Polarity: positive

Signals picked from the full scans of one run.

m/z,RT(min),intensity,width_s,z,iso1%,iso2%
140.963,0.72,1.9e2,5,-,-,-
202.976,0.72,1.3e2,4,-,-,-
201.976,0.72,1.1e2,3,-,-,-
112.969,0.72,8.6e1,5,-,-,-
214.918,0.72,7.8e1,4,-,-,-
255.944,0.72,7.0e1,4,-,-,-
613.888,0.72,5.0e1,4,-,-,-
614.812,0.76,1.2e2,3,-,-,-
472.823,0.76,5.7e1,2,-,-,-
258.901,0.77,4.3e2,3,-,-,-
494.814,0.77,4.1e2,3,-,-,-
478.839,0.77,3.2e2,3,-,-,-
410.854,0.77,2.9e2,3,-,-,-
562.801,0.77,1.8e2,3,-,-,-
630.785,0.77,1.8e2,3,-,-,-
578.775,0.77,1.5e2,3,-,-,-
394.878,0.77,1.4e2,3,-,-,-
242.928,0.77,1.4e2,3,-,-,-
546.826,0.77,1.2e2,3,-,-,-
646.763,0.77,1.2e2,3,-,-,-
798.713,0.77,1.2e2,3,-,-,-
564.793,0.77,6.3e1,3,-,-,-
260.902,0.77,6.0e1,2,-,-,-
428.823,0.78,8.7e1,3,-,-,-
274.874,0.79,1.3e3,3,-,-,-
122.924,0.79,1.1e3,4,-,-,-
190.913,0.79,4.7e2,4,-,-,-
276.875,0.79,3.5e2,4,-,-,-
652.719,0.79,1.8e2,2,-,-,-
804.667,0.79,1.5e2,2,-,-,-
636.744,0.79,1.3e2,2,-,-,-
904.607,0.79,9.4e1,2,-,-,-
878.614,0.79,8.8e1,2,-,-,-
342.864,0.79,8.7e1,3,-,-,-
812.636,0.79,8.1e1,3,-,-,-
1178.547,0.79,7.0e1,3,-,-,-
778.659,0.79,6.1e1,4,-,-,-
290.849,0.79,1.5e3,3,-,-,-
206.886,0.79,1.1e3,3,-,-,-
124.925,0.79,2.2e2,3,-,-,-
754.652,0.79,6.8e1,2,-,-,-
1066.558,0.79,6.3e1,2,-,-,-
180.901,0.81,5.5e1,3,-,-,-
175.120,0.82,2.8e2,3,-,-,-
171.019,0.82,2.4e2,2,-,-,-
184.075,0.83,1.1e2,3,-,-,-
105.111,0.83,8.1e1,3,-,-,-
147.077,0.84,4.2e2,4,-,-,-
130.048,0.85,4.0e2,4,-,-,-
258.114,0.85,1.1e2,3,-,-,-
148.060,0.85,4.6e2,3,-,-,-
104.071,0.85,1.2e2,3,-,-,-
102.056,0.85,9.6e1,4,-,-,-
170.045,0.85,5.1e1,3,-,-,-
203.054,0.88,2.6e2,4,1,10,-
219.029,0.88,1.2e2,7,-,-,-
215.019,0.88,8.5e1,3,-,-,-
563.225,0.88,5.1e1,3,-,-,-
564.212,0.89,8.5e1,3,-,-,-
591.047,0.89,5.0e1,3,-,-,-
455.116,0.90,8.5e2,3,1,17,-
439.144,0.90,5.6e2,4,-,-,-
293.064,0.91,6.5e2,4,-,-,-
116.070,0.91,3.4e2,3,-,-,-
295.066,0.91,8.3e1,2,-,-,-
247.043,0.92,4.4e2,8,1,9,-
263.018,0.92,3.2e2,7,-,-,-
427.098,0.92,1.1e2,2,-,-,-
148.063,0.93,1.9e2,5,-,-,-
162.078,0.93,8.5e1,2,-,-,-
503.217,0.93,6.2e1,3,-,-,-
161.094,0.93,5.6e1,4,-,-,-
382.081,0.94,5.5e2,4,-,-,-
543.133,0.94,5.4e2,3,-,-,-
707.225,0.94,4.8e2,3,-,-,-
383.082,0.94,4.2e2,4,1,13,-
527.160,0.94,3.9e2,3,-,-,-
366.109,0.94,3.6e2,4,-,-,-
723.202,0.94,2.6e2,3,-,-,-
705.190,0.94,1.1e2,3,-,-,-
685.246,0.94,1.1e2,2,-,-,-
489.195,0.94,9.8e1,3,-,-,-
783.215,0.94,9.3e1,2,-,-,-
361.141,0.94,9.1e1,2,-,-,-
883.259,0.94,8.6e1,2,-,-,-
712.703,0.94,6.3e1,2,-,-,-
276.120,0.95,3.1e2,4,-,-,-
343.127,0.95,2.4e2,2,-,-,-
127.040,0.95,2.2e2,4,-,-,-
145.051,0.95,1.6e2,4,-,-,-
325.042,0.95,1.3e2,2,-,-,-
576.102,0.95,9.7e1,3,-,-,-
279.049,0.95,7.7e1,3,-,-,-
541.137,0.95,7.3e1,3,-,-,-
545.132,0.95,7.2e1,3,-,-,-
696.229,0.95,6.3e1,2,1,45,-
348.071,0.96,7.1e2,2,1,15,-
738.152,0.96,1.8e2,3,1,54,16
484.119,0.96,1.6e2,2,-,-,-
396.036,0.96,8.5e1,5,-,-,-
525.164,0.96,6.0e1,3,-,-,-
364.068,0.96,5.3e1,3,-,-,-
396.042,0.96,9.4e1,6,-,-,-
837.136,0.96,6.7e1,5,-,-,-
337.092,0.96,5.2e1,3,-,-,-
843.157,0.97,6.1e1,3,-,-,-
501.035,1.00,7.0e1,4,-,-,-
495.018,1.00,5.6e1,6,-,-,-
517.009,1.00,5.0e1,5,-,-,-
460.203,1.01,5.8e1,3,-,-,-
277.974,1.11,9.4e1,9,-,-,-
157.013,1.12,6.9e1,12,-,-,-
104.109,1.17,5.5e1,8,-,-,-
277.103,1.24,5.0e1,4,-,-,-
118.086,1.29,1.5e2,4,1,10,-
146.094,1.30,6.4e1,2,-,-,-
348.071,1.31,6.8e2,4,-,-,-
364.068,1.32,5.8e1,3,-,-,-
227.021,1.38,5.0e1,6,-,-,-
150.059,1.43,1.2e2,5,-,-,-
133.034,1.43,8.3e1,5,-,-,-
227.018,1.48,2.1e2,3,-,-,-
449.984,1.48,6.9e1,4,-,-,-
113.024,1.48,5.9e1,3,-,-,-
450.979,1.48,5.2e1,3,-,-,-
337.090,1.49,3.0e2,3,1,19,-
242.993,1.49,8.1e1,4,-,-,-
393.984,1.50,4.5e2,3,1,20,-
437.975,1.50,3.5e2,3,-,-,-
438.982,1.50,3.2e2,3,1,24,42
215.017,1.50,2.9e2,3,-,-,-
129.018,1.50,2.8e2,5,-,-,-
139.002,1.50,2.6e2,4,-,-,-
111.008,1.50,1.0e2,4,-,-,-
157.015,1.50,8.4e1,4,-,-,-
322.084,1.50,7.0e1,5,-,-,-
147.031,1.51,5.3e1,4,-,-,-
130.051,1.58,6.2e1,6,-,-,-
123.044,1.68,2.2e2,9,1,11,-
165.056,1.69,1.9e2,8,-,-,-
141.961,1.72,6.5e1,22,-,-,-
322.087,1.81,9.7e1,15,2,33,-
330.067,1.81,5.9e1,7,-,-,-
332.134,1.83,1.0e2,5,1,32,-
330.062,1.83,8.7e1,4,-,-,-
113.035,1.84,8.7e1,3,-,-,-
182.081,1.88,5.6e2,3,1,17,-
165.054,1.88,4.2e2,3,-,-,-
136.076,1.88,2.2e2,3,1,16,-
123.044,1.88,7.3e1,4,-,-,-
307.078,1.89,2.7e2,4,1,28,-
613.162,1.89,2.7e2,3,1,23,-
289.976,1.89,1.0e2,3,1,26,-
484.120,1.89,8.6e1,4,1,25,21
147.046,1.89,8.5e1,3,-,-,-
355.075,1.89,5.4e1,3,-,-,-
307.081,1.89,2.9e2,4,2,28,-
346.056,1.89,1.6e2,3,-,-,-
101.024,1.89,1.2e2,3,-,-,-
152.061,1.89,5.1e1,4,-,-,-
259.046,1.90,5.7e1,5,-,-,-
348.072,1.96,1.6e2,2,-,-,-
132.100,1.97,4.3e2,3,-,-,-
136.062,1.99,2.7e2,3,1,10,-
270.113,1.99,6.1e1,2,-,-,-
152.059,2.05,1.2e2,3,-,-,-
133.107,2.05,8.5e1,3,-,-,-
284.102,2.05,7.0e1,3,-,-,-
141.961,2.14,5.2e1,24,-,-,-
229.159,2.17,7.0e1,3,-,-,-
568.137,2.21,6.6e1,3,-,-,-
160.077,2.27,1.5e2,3,-,-,-
306.043,2.27,5.4e1,3,-,-,-
141.961,2.39,5.3e1,25,-,-,-
113.965,2.44,5.9e1,63,-,-,-
247.133,2.47,7.5e1,3,-,-,-
120.076,2.55,6.8e2,2,-,-,-
167.091,2.55,1.9e2,3,-,-,-
121.084,2.55,1.3e2,3,-,-,-
166.081,2.56,7.4e2,3,-,-,-
131.048,2.56,6.9e1,3,-,-,-
384.115,2.64,5.9e1,2,-,-,-
281.152,2.68,6.6e1,2,-,-,-
220.120,2.71,3.1e2,3,-,-,-
219.135,2.73,1.3e2,3,-,-,-
219.051,2.78,9.1e1,2,-,-,-
128.953,2.81,5.7e1,27,-,-,-
259.047,2.85,1.1e2,3,-,-,-
474.175,2.93,3.0e2,3,-,-,-
319.138,2.93,1.2e2,4,-,-,-
298.096,3.04,5.4e1,4,1,20,-
501.126,3.06,6.3e1,3,-,-,-
235.147,3.10,7.6e1,2,-,-,-
448.194,3.15,3.2e2,3,1,27,-
188.067,3.20,6.9e2,2,-,-,-
205.098,3.20,3.1e2,3,1,20,-
189.074,3.20,1.2e2,3,-,-,-
561.245,3.26,1.1e2,3,1,40,-
359.232,3.30,5.9e1,2,-,-,-
265.157,3.34,1.9e2,3,1,16,-
